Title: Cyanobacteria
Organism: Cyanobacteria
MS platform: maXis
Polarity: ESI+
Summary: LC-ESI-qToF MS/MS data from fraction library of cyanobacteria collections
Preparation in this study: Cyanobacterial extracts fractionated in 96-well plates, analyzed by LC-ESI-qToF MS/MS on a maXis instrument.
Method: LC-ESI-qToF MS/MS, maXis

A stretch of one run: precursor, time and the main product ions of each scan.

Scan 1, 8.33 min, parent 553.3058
strong (>30%): 551.3547
medium (5-30%): 107.9706 133.0664 199.1230 200.9468 240.2319 264.9474 266.9205 274.9324 276.2668 307.1407 308.9009 311.9301 341.3092 351.8114 355.9518 419.1747 427.1878 430.9595 447.0869 455.3423 479.2758 496.0180 499.3831 510.2883 510.3557 517.3206 521.3204 522.0294 525.9702 533.5178 549.2417 550.3289 550.4233 550.4830 551.5714

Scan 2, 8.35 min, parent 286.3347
strong (>30%): 115.0942 141.1725 154.0143 158.1136 172.1104 205.8996 256.1371 257.2466 268.2944 269.1556 269.1850 284.2019 284.2916 284.3325

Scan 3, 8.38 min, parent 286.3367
strong (>30%): 284.2992 284.3278
medium (5-30%): 97.0637 98.0564 113.0538 140.9621 142.9442 144.1064 146.1165 154.1303 160.1378 171.0755 177.1620 186.1790 217.9644 220.9359 231.0861 245.0895 246.9060 253.0760 268.2581 269.1784 273.2188

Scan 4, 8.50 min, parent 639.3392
strong (>30%): 131.0858 152.1920 226.9452 337.0243 339.2775 451.2106 452.2350 453.1877 465.2299 466.2401 479.2365 493.2519 494.2669 521.2537 523.2318 525.1781 526.2755 538.2503 539.2554 539.3528 565.2407 566.2438 581.2368 582.2690 606.4017 621.2656 637.3044
medium (5-30%): 147.1164 226.9692 281.1437 308.1179 322.2451 353.2386 414.2247 468.3773 547.2278

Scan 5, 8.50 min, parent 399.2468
strong (>30%): 99.9932 105.0746 141.9585 149.0221 155.0854 167.0339 173.0724 190.9583 194.1143 223.9066 257.1028 283.2598 285.2661 291.0527 326.2692 332.7170 332.9493 333.2690 357.1466 365.1509 397.1826 397.2301

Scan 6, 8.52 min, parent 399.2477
strong (>30%): 100.0806 129.9877 131.0835 135.0062 151.0722 157.0967 163.1450 177.1302 185.1377 187.0570 189.1640 209.1302 231.0769 243.0686 273.2486 316.2787 321.2385 337.6573 339.3117 346.2533 351.9159 353.8501 357.2068 359.8708 381.3411 383.1658 384.2846 396.2233 397.2785 397.3374

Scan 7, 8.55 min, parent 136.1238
strong (>30%): 106.0623 121.0866 122.0883
medium (5-30%): 107.0730 117.9545 118.9648 130.9584 134.0928 134.1199

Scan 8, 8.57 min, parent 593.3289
strong (>30%): 214.1185 298.1886 461.2434 533.2527 591.4315
medium (5-30%): 158.9683 174.1320 243.1373 271.1348 281.2878 315.1617 327.1979 373.2671 374.8798 446.1541 446.2886 447.2308 457.1837 459.2028 462.2411 487.2491 505.2232 506.2326 511.2247 519.2432 521.2532 529.1840 534.2484 548.2032 557.2936 572.6946 591.4966

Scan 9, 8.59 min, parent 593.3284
strong (>30%): 123.0451 133.0848 151.1188 161.0624 188.0955 215.0831 226.9508 230.1010 247.2032 248.1020 263.0786 281.9018 332.9423 339.2757 361.2768 370.1666 389.2434 402.1956 409.2784 447.2092 448.2193 462.2448 481.8105 493.2610 505.2394 506.1479 506.2687 518.8473 526.2913 533.2548 534.9348 560.7512 579.3757 590.4096 591.2866 591.4771

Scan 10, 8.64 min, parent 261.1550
strong (>30%): 129.1269 129.9831 131.0904 140.0092 154.1154 162.1248 189.9943 201.1415 217.1572 218.8495 240.0006 259.2611 259.2836
medium (5-30%): 259.1650

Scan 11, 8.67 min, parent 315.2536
strong (>30%): 313.2093
medium (5-30%): 150.0271 240.0993 245.1486 249.9137 252.0986 270.9311 283.1493 300.6949 303.6803 303.7358 313.1723 313.3214

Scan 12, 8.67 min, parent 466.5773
strong (>30%): 464.3692
medium (5-30%): 129.9922 150.1344 158.9604 162.1349 163.1526 178.1142 183.1233 225.1710 242.2914 311.2416 345.1693 345.2802 368.3958 393.3528 400.0033 421.1916 429.3952 446.3676 449.3957 451.3806 463.3877 464.3034

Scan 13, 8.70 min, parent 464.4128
strong (>30%): 158.9655 161.1331 179.0796 191.1402 209.9887 217.1543 217.2188 220.9359 225.9930 297.2061 337.1091 346.6831 422.3164 440.1587 443.3416 445.3775 446.3677 448.7927

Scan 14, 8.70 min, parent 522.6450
strong (>30%): 177.1117 257.0071 270.3110 283.2599 302.2187 388.8389 397.7420 437.1911 445.2669 458.1664 485.3682 490.4451 499.0186 519.3392 520.5742

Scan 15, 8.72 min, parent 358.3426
strong (>30%): 105.0718 109.1005 111.0799 111.1155 119.0777 122.0963 137.1419 139.1112 143.1037 148.0836 167.1189 171.1354 179.0849 182.0934 186.1057 195.1694 213.1844 219.2089 220.1764 224.2090 233.2328 237.2280 294.2358 299.1339 301.2213 302.3122 303.2979 304.3087 317.2103 317.2386 321.3170 322.3185 337.0763 339.3272 349.1330 356.3950

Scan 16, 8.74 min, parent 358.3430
strong (>30%): 93.0670 105.0686 109.1046 111.1130 122.0939 136.1254 139.1105 151.0623 153.1289 163.1509 164.1531 187.0625 193.1950 195.1722 205.2034 213.1889 220.9292 223.2015 227.2002 233.2249 251.2337 268.2780 279.7142 288.9145 302.2188 303.3030 310.0983 321.3104 339.3304 341.8573 343.2058 356.0457
medium (5-30%): 121.0992 135.1196 154.1338 265.2537

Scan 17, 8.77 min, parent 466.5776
strong (>30%): 97.1029 143.1440 166.0939 181.0850 205.1947 226.9514 243.2826 251.7826 265.9913 339.2130 349.0062 384.8503 399.2831 401.2817 407.3438 415.9273 440.1667 448.1855 463.2982 463.7789 464.1788 464.2971 464.3884 464.7793 464.9723
medium (5-30%): 103.9861 348.1777 370.3844 381.2943 427.3686 451.1098

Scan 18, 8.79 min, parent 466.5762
strong (>30%): 129.9923 150.1234 167.1781 175.1495 176.0646 178.0612 214.2525 240.8802 252.0767 253.2059 260.9238 314.9673 315.1793 329.2390 332.9496 346.2795 349.0959 351.8527 385.2178 393.2426 397.8375 411.3463 417.4064 424.1909 463.3009 463.3309 463.3651 463.7800 464.2947 464.3466

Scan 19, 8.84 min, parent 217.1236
strong (>30%): 215.0898
medium (5-30%): 98.9750 161.9706 167.1217 196.7883 200.1243 215.1242

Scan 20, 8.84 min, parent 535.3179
strong (>30%): 128.9554 163.0894 223.1275 288.9251 294.9364 313.2360 329.2348 351.8494 403.1504 405.2090 433.1888 433.2123 434.2085 435.2543 437.2500 445.2382 447.1718 448.2271 448.2750 453.7690 459.3136 461.2861 463.2029 463.2328 463.3228 493.9380 497.2872 503.8097 507.2303 507.2731 508.2754 513.3190 517.2717 532.5080 533.2631 533.3665

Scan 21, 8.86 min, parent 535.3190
strong (>30%): 226.9494 419.2160 433.2001 434.2062 434.2443 435.2523 436.2581 447.2134 448.2193 461.2304 507.2731 508.2774 533.2557
medium (5-30%): 117.0948 161.0928 168.9195 173.1145 189.1041 196.0798 239.1662 243.0968 255.1095 344.7705 406.2065 419.1786 421.2412 436.1394 447.1421 458.2439 463.2771 489.2564 506.2245 514.3608 521.2528 532.3496 532.8568

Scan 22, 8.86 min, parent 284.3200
strong (>30%): 147.1142 151.9665 213.1846 242.2443 261.0750 264.1903 268.3044 275.9265 282.2826

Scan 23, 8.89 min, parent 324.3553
strong (>30%): 95.0860 113.0920 135.1151 140.0706 163.0435 201.0007 254.8871 257.9270 266.2532 283.2668 284.2625 284.2920 285.2861 292.1915 322.2384

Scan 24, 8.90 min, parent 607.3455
strong (>30%): 259.2038 263.0950 266.1541 330.8977 380.2271 435.2630 446.2000 448.3001 461.2268 489.2741 507.2771 521.2301 533.2480 534.2496 535.2742 550.2608 553.3448 596.9087 605.4221
medium (5-30%): 173.0779 242.9200 321.2211 419.1852 430.9229 462.2255 463.2969 478.2270 487.2513 506.2498 520.2357 536.2726 549.9095 561.2548 570.3584 581.7015 603.4120

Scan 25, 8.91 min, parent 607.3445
strong (>30%): 404.9070 461.2317 533.2529 535.2749 536.2762 605.4341
medium (5-30%): 185.0706 200.9559 221.1377 221.1969 230.1620 265.1167 265.9695 284.2630 306.2808 327.2245 348.8997 416.2860 447.2203 455.7685 459.2290 468.9377 473.2514 505.2094 507.2690 514.3663 533.3678 534.2556 550.2372 564.3610 573.3384 573.8245 587.4811 593.3804 597.4009 604.3716

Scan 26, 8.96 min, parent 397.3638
strong (>30%): 63.8932 126.0902 222.1862 226.9576 247.0345 269.1591 299.1618 310.1688 329.1084 332.9426 355.1418 359.1847 362.2426 363.2601 379.2849 395.1077 395.2070 395.3072

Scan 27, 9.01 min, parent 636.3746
strong (>30%): 577.3033 578.3041
medium (5-30%): 120.0873 165.0927 171.0676 173.0697 226.9492 230.9680 263.1204 272.1936 320.8534 352.2892 362.9250 363.9404 368.3155 372.2174 430.8313 430.9098 436.8588 455.2318 476.2448 477.2306 477.2636 486.9124 498.9031 553.4141 562.2751 563.2883 568.2825 569.3123 572.8505 576.2935 579.3013 595.8046 606.4750 633.4263

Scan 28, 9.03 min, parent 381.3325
strong (>30%): 109.0987 133.1008 158.9635 205.1350 226.9650 277.0745 360.7435 362.3176 365.3352 373.2973 378.7924 379.1917
medium (5-30%): 107.9706 127.1469 145.1223 159.1236 180.0876 187.0571 199.0248 239.2275 243.8853 246.0718 268.1281 279.2684 301.1404 308.1530 323.1282 358.2608 378.2736 379.3154

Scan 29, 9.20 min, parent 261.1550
strong (>30%): 203.0653 208.1403 226.1575 230.8713 259.0497 259.1143 259.2181 259.2793
medium (5-30%): 218.9084 237.1482 259.0877

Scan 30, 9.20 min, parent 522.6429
strong (>30%): 187.0053 243.1151 266.1862 270.3180 271.1408 289.2460 291.2293 311.0626 313.3075 320.8642 343.1167 354.8525 355.2538 416.7640 483.1697 507.4253 519.3457 519.3801 519.8084 520.5805
